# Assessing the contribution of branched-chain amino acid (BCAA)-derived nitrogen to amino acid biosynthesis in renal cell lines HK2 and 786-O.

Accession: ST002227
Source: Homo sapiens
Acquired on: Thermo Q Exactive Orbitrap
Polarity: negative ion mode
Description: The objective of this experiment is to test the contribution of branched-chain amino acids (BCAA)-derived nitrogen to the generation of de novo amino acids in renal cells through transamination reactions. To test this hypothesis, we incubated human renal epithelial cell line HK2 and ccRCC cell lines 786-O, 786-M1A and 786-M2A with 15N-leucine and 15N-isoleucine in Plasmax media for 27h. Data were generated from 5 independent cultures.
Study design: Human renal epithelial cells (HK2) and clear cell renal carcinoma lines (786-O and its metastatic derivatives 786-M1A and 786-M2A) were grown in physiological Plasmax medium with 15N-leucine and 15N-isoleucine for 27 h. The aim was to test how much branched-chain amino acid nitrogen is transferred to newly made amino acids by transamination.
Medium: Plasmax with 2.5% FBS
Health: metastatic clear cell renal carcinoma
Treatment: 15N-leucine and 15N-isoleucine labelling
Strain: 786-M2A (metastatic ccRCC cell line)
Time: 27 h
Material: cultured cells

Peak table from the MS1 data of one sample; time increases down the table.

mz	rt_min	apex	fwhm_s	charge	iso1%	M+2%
305.925	10.46	1.1e5	10	-	-	-
519.074	10.46	9.0e4	5	-	-	-
99.055	10.46	7.9e4	12	-	-	-
651.107	10.46	7.7e4	6	-	-	-
84.009	10.48	5.5e5	60	-	-	-
306.127	10.48	3.0e5	14	-	-	-
658.121	10.48	2.0e5	11	-	-	-
177.033	10.48	1.6e5	12	-	-	-
143.044	10.48	1.0e5	6	-	-	-
307.018	10.48	1.0e5	10	-	-	-
306.218	10.48	9.0e4	7	-	-	-
367.988	10.48	5.3e4	7	-	-	-
153.033	10.50	7.4e5	11	-	-	-
346.055	10.50	3.1e5	16	-	-	-
386.002	10.50	2.1e5	9	-	-	-
228.098	10.50	1.6e5	13	-	-	-
76.770	10.50	1.3e5	10	-	-	-
635.141	10.52	9.7e5	13	1	63	26
76.521	10.52	5.3e5	11	-	-	-
288.065	10.52	4.6e5	11	-	-	-
406.001	10.52	3.6e5	9	1	33	-
304.060	10.52	3.0e5	15	-	-	-
388.000	10.52	1.5e5	10	-	-	-
143.045	10.52	1.4e5	16	-	-	-
344.031	10.52	1.2e5	9	-	-	-
129.038	10.54	1.0e6	6	-	-	-
329.053	10.54	8.5e5	15	-	-	-
305.044	10.54	5.0e5	14	-	-	-
273.085	10.54	4.2e5	14	-	-	-
657.123	10.54	3.9e5	12	-	-	-
321.087	10.54	3.3e5	16	-	-	-
262.086	10.54	2.0e5	10	-	-	-
491.075	10.54	1.7e5	11	-	-	-
185.154	10.54	1.4e5	94	-	-	-
194.081	10.54	1.4e5	11	-	-	-
322.083	10.54	9.1e4	12	-	-	-
129.540	10.54	8.0e4	10	-	-	-
110.985	10.54	7.2e4	11	-	-	-
197.056	10.54	6.1e4	7	-	-	-
306.099	10.56	5.3e5	15	-	-	-
476.108	10.56	3.6e5	11	1	22	-
85.029	10.56	3.6e5	81	-	-	-
306.047	10.56	2.3e5	20	-	-	-
254.078	10.56	2.0e5	9	-	-	-
260.088	10.56	1.6e5	7	-	-	-
160.007	10.56	9.0e4	11	-	-	-
189.053	10.58	9.9e5	14	-	-	-
475.111	10.58	7.1e5	15	-	-	-
125.900	10.58	6.3e5	9	-	-	-
306.018	10.58	3.9e5	6	-	-	-
128.030	10.58	2.7e5	6	-	-	-
129.035	10.58	9.7e4	15	-	-	-
366.043	10.58	8.4e4	10	-	-	-
199.133	10.58	6.7e4	9	-	-	-
102.045	10.58	6.0e4	14	-	-	-
250.092	10.58	5.8e4	14	-	-	-
202.003	10.60	6.5e5	16	-	-	-
497.093	10.60	4.4e5	15	1	51	-
157.086	10.60	1.7e5	6	-	-	-
219.180	10.60	1.1e5	5	-	-	-
91.996	10.60	7.1e4	18	-	-	-
231.061	10.63	4.3e5	13	-	-	-
208.020	10.63	2.6e5	23	-	-	-
203.000	10.63	1.9e5	10	-	-	-
186.025	10.63	8.9e4	13	-	-	-
147.037	10.65	6.1e5	11	1	16	-
146.059	10.65	5.4e5	13	-	-	-
146.095	10.65	4.2e5	6	-	-	-
204.051	10.65	4.1e5	11	-	-	-
331.045	10.65	3.9e5	10	-	-	-
145.998	10.65	3.8e5	11	-	-	-
147.061	10.65	2.7e5	6	-	-	-
201.981	10.65	2.5e5	15	-	-	-
251.165	10.65	2.1e5	611	-	-	-
332.042	10.65	2.1e5	10	-	-	-
294.095	10.65	2.1e5	15	-	-	-
236.976	10.65	1.5e5	6	-	-	-
357.133	10.65	1.5e5	9	-	-	-
149.046	10.67	7.2e5	14	-	-	-
337.062	10.67	5.5e5	15	-	-	-
293.098	10.67	5.1e5	14	-	-	-
147.025	10.67	4.3e5	6	-	-	-
234.978	10.67	2.8e5	9	-	-	-
143.071	10.67	1.6e5	87	-	-	-
128.020	10.67	1.4e5	10	-	-	-
265.082	10.67	8.0e4	12	-	-	-
129.019	10.69	6.0e5	15	-	-	-
80.965	10.69	3.1e5	63	-	-	-
338.059	10.69	2.8e5	16	-	-	-
199.170	10.69	2.6e5	402	-	-	-
506.096	10.69	6.3e4	10	-	-	-
245.970	10.71	6.4e5	19	-	-	-
521.131	10.71	4.8e5	11	1	37	-
267.071	10.71	4.6e5	14	-	-	-
98.024	10.71	4.0e5	38	-	-	-
127.897	10.71	3.5e5	14	-	-	-
112.051	10.71	1.6e5	35	-	-	-
543.113	10.71	1.3e5	9	-	-	-
128.030	10.71	1.3e5	8	-	-	-
379.977	10.71	1.3e5	16	-	-	-
